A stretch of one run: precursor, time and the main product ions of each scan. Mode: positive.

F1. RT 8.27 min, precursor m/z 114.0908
mass|I
114.0884|9999
109.0128|743
108.0094|857
100.0044|743
86.9986|543
81.9939|714
79.0545|543

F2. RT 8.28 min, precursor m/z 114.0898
mass|I
114.0890|9999
108.0100|683
99.0011|634
96.0777|659
90.9989|2243
74.9338|1073

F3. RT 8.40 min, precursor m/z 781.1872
mass|I
781.1865|9999
445.1245|357
431.0887|332
373.0922|672
372.0971|323
371.0987|740
357.0591|510
356.0705|646
355.0666|383
348.0829|264
342.0176|230
313.0363|289
302.0758|238
302.0538|238
299.0621|536
298.0951|348
297.0819|264
287.0034|527
286.0062|298
285.0124|391
281.0529|468
269.9765|238
267.9945|332
266.9943|697
252.9670|485
240.1387|238
227.0220|357
225.0404|944
223.0575|281
209.0340|323
207.0325|502
191.9077|272
167.0531|264
151.1466|272
151.0418|298
149.0434|527

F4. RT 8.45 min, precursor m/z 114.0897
mass|I
114.0899|9999
111.0145|1423
99.9957|1384
96.0790|654
91.0044|1038
90.0016|846

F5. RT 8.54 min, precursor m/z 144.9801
mass|I
144.9793|1361
131.9564|2101
123.9595|473
121.9652|9999
120.9627|532
101.9413|1065

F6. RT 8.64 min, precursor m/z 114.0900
mass|I
114.0896|9999
111.0171|963
108.0078|1133
102.0113|623
99.0054|765
97.0623|1048
96.0787|482
92.9471|340
82.0577|878

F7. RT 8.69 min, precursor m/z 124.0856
mass|I
124.0849|9999
83.0612|522

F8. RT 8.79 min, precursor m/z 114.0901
mass|I
114.0881|9999
102.9418|825
99.0038|1864
96.0791|968
90.9986|1971
90.0017|1147

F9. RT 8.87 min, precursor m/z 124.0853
mass|I
124.0854|9999
106.0725|610

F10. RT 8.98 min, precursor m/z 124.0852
mass|I
124.0862|9999
115.9604|513
106.0780|451
83.0571|778
82.0497|280

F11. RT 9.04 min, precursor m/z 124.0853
mass|I
124.0855|9999
106.0725|224

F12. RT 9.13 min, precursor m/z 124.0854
mass|I
124.0852|9999
107.0586|507
106.0289|543
83.0592|1014
82.0641|543

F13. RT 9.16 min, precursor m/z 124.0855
mass|I
124.0844|9999
116.9696|388
115.9630|895

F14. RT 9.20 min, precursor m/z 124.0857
mass|I
124.0856|9999
116.9931|159
106.0781|403
106.0664|428
82.9428|183

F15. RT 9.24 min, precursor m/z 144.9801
mass|I
144.9788|1500
133.9606|522
131.9608|1609
123.9635|1022
121.9645|9999
117.9760|456
114.9553|739
103.9515|761

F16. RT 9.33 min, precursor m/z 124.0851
mass|I
124.0857|9999
106.0684|173
97.0751|155
96.0769|164
83.0582|242

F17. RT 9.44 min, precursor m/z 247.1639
mass|I
247.1679|697
240.8480|615
234.8791|738
229.1105|901
217.8803|1229
188.0329|779
178.0465|1229
163.9664|1025
149.0900|1025
149.0671|942
125.0894|1763
124.0867|9999
120.0767|901
107.0397|1188
82.9460|779
80.9454|2376

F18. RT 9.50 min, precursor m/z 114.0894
mass|I
114.0880|9999
109.0087|604
74.9361|1019

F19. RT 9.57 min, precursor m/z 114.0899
mass|I
114.0895|9999
96.0764|695
90.0021|1428

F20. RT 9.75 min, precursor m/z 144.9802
mass|I
144.9797|2215
133.9590|1290
132.9586|441
131.9588|4087
123.9630|1968
121.9640|9999

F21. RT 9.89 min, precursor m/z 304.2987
mass|I
304.2958|9999
302.3033|2634
284.2924|394
267.0016|394
246.1765|640
238.9424|419
218.9932|640
212.2367|911
212.2102|591
194.9809|714
169.0063|542
144.0927|443
91.0519|4089
88.0734|616
80.9495|1182

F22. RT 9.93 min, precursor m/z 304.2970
mass|I
304.2986|9999
302.1727|904
288.1557|525
284.2825|583
276.1259|787
259.2721|437
212.2371|2856
189.1378|787
184.9840|467
169.0041|1020
167.0139|612
150.9258|350
140.9832|525
134.9968|758
106.0824|583
91.0518|1808
90.9751|1254

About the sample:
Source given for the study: Homo sapiens
Acquired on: maXis
Sample: medium: reinforced clostridial medium; strain: Veillonella sp. 3 1 44; material: culture supernatant; method: C18 reverse phase, positive ESI, maXis Impact HD; setting: anaerobic; extract: SPE, 100% methanol elution
Dataset: HMP cultures full set
Repository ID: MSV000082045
